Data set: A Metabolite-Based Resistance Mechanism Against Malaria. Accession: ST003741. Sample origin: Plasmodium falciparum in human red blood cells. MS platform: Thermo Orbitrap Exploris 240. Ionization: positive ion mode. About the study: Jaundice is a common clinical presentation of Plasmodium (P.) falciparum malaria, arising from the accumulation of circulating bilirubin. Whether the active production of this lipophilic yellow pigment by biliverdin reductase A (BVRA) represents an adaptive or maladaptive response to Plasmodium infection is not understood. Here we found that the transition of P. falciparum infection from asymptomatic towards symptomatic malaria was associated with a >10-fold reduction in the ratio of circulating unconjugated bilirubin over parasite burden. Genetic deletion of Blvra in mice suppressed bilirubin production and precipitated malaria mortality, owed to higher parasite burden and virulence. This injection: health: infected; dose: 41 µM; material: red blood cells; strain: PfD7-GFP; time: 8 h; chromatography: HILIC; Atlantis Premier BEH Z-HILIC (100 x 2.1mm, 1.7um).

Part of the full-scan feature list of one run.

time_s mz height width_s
786 889.9980 1.1e5 6
786 799.4205 1.1e5 9
786 852.3050 1.0e5 12
786 838.9400 9.1e4 12
786 857.2661 8.1e4 7
786 469.1885 7.4e4 6
786 840.3880 7.3e4 7
786 802.3665 7.2e4 10
786 849.1666 7.2e4 7
786 799.5291 7.1e4 6
786 838.7207 6.7e4 6
787 130.0972 6.0e5 8
787 295.0772 2.8e5 11
787 796.9479 2.8e5 5
787 129.1132 2.1e5 10
787 846.8318 1.9e5 5
787 188.1753 1.6e5 8
787 896.4095 1.5e5 10
787 375.2230 1.3e5 7
787 841.7242 1.2e5 13
787 891.1171 1.2e5 10
787 846.9439 1.1e5 8
787 779.5178 9.8e4 9
787 839.6662 7.7e4 7
787 721.2400 7.2e4 21
787 252.1437 7.2e4 13
787 794.7850 6.7e4 8
788 757.4007 2.3e5 7
788 843.6658 1.4e5 5
789 127.0975 1.8e5 13
789 721.1918 1.1e5 4
789 889.7618 9.6e4 7
789 510.1584 8.8e4 8
789 857.5686 8.0e4 9
789 851.9709 7.1e4 16
789 393.3383 7.1e4 31
790 841.7790 8.1e4 13
791 190.9569 8.1e4 19
792 249.0712 1.5e5 9
793 430.8609 1.4e5 13
793 218.9838 9.7e4 46
793 188.9572 8.3e4 24
794 275.9340 8.6e4 32
794 293.9067 8.2e4 14
794 373.9107 7.3e4 17
794 332.8842 6.9e4 16
795 236.9565 8.8e4 47
795 248.0872 7.5e4 8
796 308.0636 1.6e5 7
796 358.0291 1.3e5 29
797 799.2635 1.0e5 7
798 759.4517 7.9e4 4
800 799.1587 8.3e4 11
800 759.3006 6.8e4 14
801 843.4997 8.3e4 12
801 485.1981 7.2e4 9
803 89.0973 2.1e5 10
803 169.0944 1.2e5 9
803 482.1524 9.9e4 7
803 838.0515 7.2e4 11
803 757.7011 7.0e4 7
803 891.7057 6.9e4 6
804 213.0978 1.5e5 6
804 136.1061 1.5e5 6
804 889.7627 1.1e5 6
804 857.3680 9.3e4 5
804 152.1292 7.2e4 6
805 759.5512 7.9e4 15
805 888.1125 7.0e4 11
806 759.4509 1.1e5 12
807 846.9980 7.8e4 10
807 721.4778 6.7e4 6
808 799.1054 1.2e5 7
808 841.8333 6.8e4 11
809 86.0962 1.9e5 13
809 103.1227 1.6e5 8
810 799.4211 8.8e4 9
810 797.5275 7.1e4 9
811 375.3210 1.8e5 19
812 205.1178 2.1e5 7
812 262.1392 1.2e5 12
815 118.0860 4.8e5 264
815 349.2074 1.5e5 7
816 364.0645 9.7e4 15
816 797.4215 2.1e5 6
816 843.6100 1.5e5 6
817 846.9424 8.4e4 29
817 897.7023 8.4e4 12
817 850.1672 7.4e4 10
817 893.5290 7.4e4 8
818 796.3135 1.6e5 6
818 796.7891 1.5e5 22
818 858.2267 8.4e4 9
818 794.8392 7.5e4 11
818 243.0259 7.4e4 20
819 337.1711 5.2e5 12
819 185.0762 3.1e5 68
819 896.2910 1.0e5 9
819 799.0520 8.5e4 18
819 846.5523 7.5e4 20
819 802.3132 7.4e4 19
819 857.5678 7.0e4 6
819 261.0365 6.8e4 22
820 796.3669 1.0e5 6
820 374.3005 9.7e4 12
821 892.1751 1.4e5 6
821 857.4679 1.1e5 13
821 892.1163 1.0e5 17
822 887.4676 9.2e4 8
822 843.3867 8.5e4 12
823 889.9963 1.1e5 6
823 837.9960 1.1e5 13
823 891.9389 9.6e4 14
824 133.0990 3.0e5 4
824 891.2948 2.0e5 7
824 846.7204 1.6e5 7
824 838.4413 1.2e5 8
824 889.5855 1.2e5 17
824 840.7204 1.1e5 11
824 174.1597 8.7e4 11
824 847.1093 7.6e4 9
824 800.1542 7.4e4 7
824 798.3679 7.3e4 7
824 839.1642 7.1e4 22
824 802.2607 6.7e4 10
824 844.0560 6.7e4 6
825 721.2871 1.9e5 7
825 889.7025 1.4e5 14
825 838.8294 1.1e5 6
825 483.1218 9.4e4 7
825 235.0219 9.2e4 7
825 759.2004 8.4e4 7
825 688.4564 8.3e4 12
825 839.0530 8.1e4 15
825 838.2195 7.5e4 7
825 779.6075 7.3e4 8
825 890.2926 7.1e4 12
825 155.0788 6.7e4 7
826 357.2160 2.8e5 5
826 757.4509 2.3e5 11
826 840.4431 2.2e5 7
826 203.2226 2.2e5 5
826 799.3164 2.1e5 8
826 721.1911 1.8e5 14
826 794.7357 1.2e5 6
826 891.8803 1.1e5 8
826 265.1865 1.1e5 6
826 321.1061 1.0e5 6
826 794.9461 9.2e4 11
826 802.3667 8.7e4 7
826 837.0521 8.6e4 7
826 721.5253 8.5e4 12
826 891.5288 8.4e4 7
826 218.1859 7.5e4 5
826 275.0375 7.4e4 8
826 217.1041 7.2e4 31
826 316.1625 7.1e4 7
826 797.9987 7.1e4 7
827 129.1384 2.9e5 7
827 134.0939 1.7e5 7
827 844.4961 1.4e5 9
827 147.1619 1.4e5 7
827 893.2944 1.4e5 7
827 894.5858 1.1e5 7
827 146.1611 1.1e5 4
827 839.4958 1.0e5 9
827 796.5253 9.2e4 7
827 112.1118 8.6e4 6
827 759.2511 7.5e4 18
827 888.1731 7.4e4 14
827 837.2734 7.1e4 8
827 802.1013 6.9e4 7
827 401.1099 6.7e4 5
828 721.1439 1.9e5 9
828 840.6660 1.5e5 6
828 843.4999 1.2e5 17
828 798.4203 1.1e5 18
828 891.6447 1.0e5 12
828 723.4305 7.9e4 19
828 794.6809 7.8e4 8
828 177.0607 7.1e4 7
828 889.4669 6.9e4 6
828 797.7898 1.4e5 4
828 721.4301 1.3e5 15
828 839.6648 1.1e5 9
828 896.8791 8.5e4 15
828 844.8309 8.1e4 9
829 891.7048 8.1e4 7
829 886.4669 6.8e4 8
830 838.9969 1.6e5 8
830 796.7367 1.2e5 9
832 857.6679 8.2e4 7
832 779.5172 8.1e4 13
832 894.1126 7.3e4 6
833 688.5011 1.0e5 3
833 759.5499 1.0e5 8
833 795.4715 9.8e4 6
833 374.3005 7.6e4 35
833 797.5803 7.5e4 7
834 846.9418 9.3e4 11
834 721.4779 7.1e4 11
835 347.1666 1.3e5 7
835 796.4195 9.3e4 21
835 890.2917 8.2e4 9
835 794.9983 7.8e4 14
836 794.7866 1.0e5 8
836 839.5533 8.9e4 19
838 335.1918 2.8e5 6
838 794.6295 1.6e5 3
838 206.0548 1.3e5 66
838 850.3361 1.2e5 12
838 842.0550 1.0e5 8
839 857.3673 8.8e4 9
839 837.8855 8.5e4 6
839 218.9837 6.9e4 37
839 852.3048 6.8e4 7
840 798.9446 1.0e5 27
840 896.7617 1.0e5 17
840 892.0565 1.0e5 26
840 798.0001 1.0e5 9
840 799.8391 9.5e4 7
840 896.2900 7.2e4 7
841 319.1605 2.3e5 7
841 843.3309 1.4e5 10
841 799.0509 1.4e5 10
841 842.4427 1.3e5 13
841 799.5808 1.1e5 18
841 887.9949 8.2e4 15
841 795.4719 7.6e4 7
841 838.9428 1.9e5 11
841 324.0583 1.9e5 7
841 798.3147 1.6e5 13
841 759.6014 9.9e4 11
841 838.2198 9.1e4 8
841 892.4674 8.6e4 6
841 849.2756 7.6e4 7
841 891.4683 6.7e4 6
842 840.7210 1.0e5 11
842 892.2335 9.6e4 12
842 839.3865 9.1e4 20
842 797.6840 8.2e4 10
842 840.8877 8.2e4 17
842 799.9964 7.8e4 7
842 849.2189 7.4e4 9
842 798.5256 7.3e4 9
843 896.4077 1.8e5 6
843 842.1102 1.6e5 18
843 847.0520 1.4e5 25
843 891.5862 1.2e5 12
843 797.8951 9.4e4 16
844 757.5010 3.6e5 5
844 889.7624 2.5e5 6
844 892.1154 1.5e5 18
844 794.7351 1.3e5 17
844 888.2314 1.1e5 9
844 797.8412 1.1e5 10
844 893.7595 9.2e4 20
844 838.3299 9.2e4 7
844 889.5250 8.6e4 8
844 779.4248 7.7e4 13
844 850.2811 7.6e4 10
844 757.6520 7.5e4 6
844 890.1704 6.8e4 6
845 375.3209 1.3e5 47
845 891.8229 1.1e5 8
845 779.6991 1.1e5 13
845 839.6661 1.0e5 11
845 802.2601 1.0e5 12
845 894.2294 7.7e4 11
845 894.4084 7.7e4 17
846 840.5540 2.6e5 5
846 802.4708 1.5e5 11
846 887.3481 1.1e5 16
846 797.5799 1.1e5 11
846 891.3512 9.1e4 18
846 896.3498 8.8e4 20
846 797.6321 8.4e4 20
846 837.9422 8.2e4 7
846 838.6090 7.9e4 19
847 74.0955 2.6e5 4
847 842.0531 1.3e5 5
847 795.3669 8.7e4 22
847 794.2068 7.8e4 19
847 893.5872 7.4e4 17
847 721.0491 6.8e4 12
848 759.5510 1.7e5 5
848 843.8339 1.6e5 18
848 893.8781 9.8e4 20
848 779.5170 8.4e4 4
848 799.9434 8.3e4 18
848 887.5275 8.0e4 18
848 885.6861 7.8e4 14
849 608.0875 4.7e5 8
849 800.1022 1.3e5 7
849 758.2997 1.2e5 4
849 630.0695 1.1e5 7
849 839.4425 9.6e4 18
849 794.9457 9.3e4 5
849 844.2166 8.5e4 23
849 625.1140 8.1e4 6
850 838.8864 1.6e5 12
850 798.3669 1.3e5 10
850 798.1049 1.3e5 15
850 762.3474 9.8e4 10
850 759.2005 9.4e4 15
850 887.6421 7.4e4 6
850 291.1293 6.7e4 5
851 759.6510 1.3e5 14
851 844.1625 9.2e4 24
851 893.7037 8.6e4 11
851 838.3852 8.6e4 17
851 204.0860 7.2e4 10
852 319.1605 2.8e5 7
852 794.1026 8.8e4 22
852 839.1656 1.3e5 12
852 794.8931 1.3e5 8
852 796.1039 1.3e5 6
852 847.1631 1.1e5 16
852 857.5680 1.1e5 10
852 837.0515 8.8e4 12
852 797.9983 7.8e4 7
852 800.3135 7.8e4 15
852 847.2200 7.4e4 6
853 759.6005 1.4e5 6
853 794.7888 1.3e5 10
853 891.8809 1.3e5 15
853 843.2192 1.1e5 9
853 779.6076 1.1e5 14
853 723.2388 9.7e4 13
853 798.5260 8.9e4 6
853 844.8851 8.8e4 12
854 805.5295 1.7e5 5
854 842.2769 1.4e5 10
854 797.9470 1.2e5 21
854 846.9975 1.1e5 27
854 799.8914 1.0e5 14
854 799.9965 6.9e4 10
855 759.3004 2.1e5 10
855 844.2725 2.1e5 6
855 838.1078 1.7e5 5
855 837.9952 1.4e5 11
855 793.9447 1.2e5 5
855 723.1440 9.5e4 11
855 754.9495 9.2e4 8
855 759.1495 8.5e4 15
855 896.8207 8.3e4 8
855 889.1746 7.7e4 7
855 839.3294 7.3e4 6
856 688.5470 1.2e5 23
856 800.2078 1.2e5 11
856 896.3474 1.1e5 6
856 892.8191 9.9e4 18
856 893.9342 9.6e4 5
856 841.9990 9.2e4 15
856 795.2612 9.2e4 6
856 723.4300 9.1e4 5
856 887.1129 6.7e4 6
857 840.4976 2.2e5 7
857 887.8810 1.3e5 14
857 441.1099 1.0e5 7
857 795.5249 9.5e4 9
857 846.4948 7.8e4 7
857 799.7374 7.8e4 11
858 850.1680 1.4e5 20
858 888.3491 1.3e5 34
858 758.3989 7.9e4 6
858 886.6471 7.8e4 7
858 842.8871 7.8e4 17
858 887.8216 7.4e4 9
858 892.4095 6.9e4 17
859 889.9975 2.0e5 6
859 796.0515 1.5e5 18
859 889.5271 1.1e5 12
859 892.2927 1.1e5 10
859 840.0530 9.9e4 6
859 895.5821 9.4e4 10
859 813.1080 6.9e4 6
860 800.0492 1.8e5 5
860 846.8304 1.7e5 17
860 891.4692 1.4e5 44
860 838.2199 1.3e5 7
860 756.5493 1.1e5 8
860 888.8212 1.0e5 6
860 759.1999 9.9e4 7
860 795.6825 7.4e4 9
861 837.9406 1.8e5 12
861 842.3329 1.6e5 13
861 844.7187 1.4e5 11
863 858.3926 1.6e5 10
863 805.6348 1.2e5 12
863 840.7768 1.1e5 14
863 799.6829 1.0e5 25
863 886.1737 9.9e4 8
863 885.3482 9.7e4 15
863 893.5855 9.4e4 6
864 844.6067 2.0e5 20
864 798.4197 1.8e5 23
864 892.1753 1.7e5 8
864 721.4776 1.4e5 15
864 887.4063 1.2e5 23
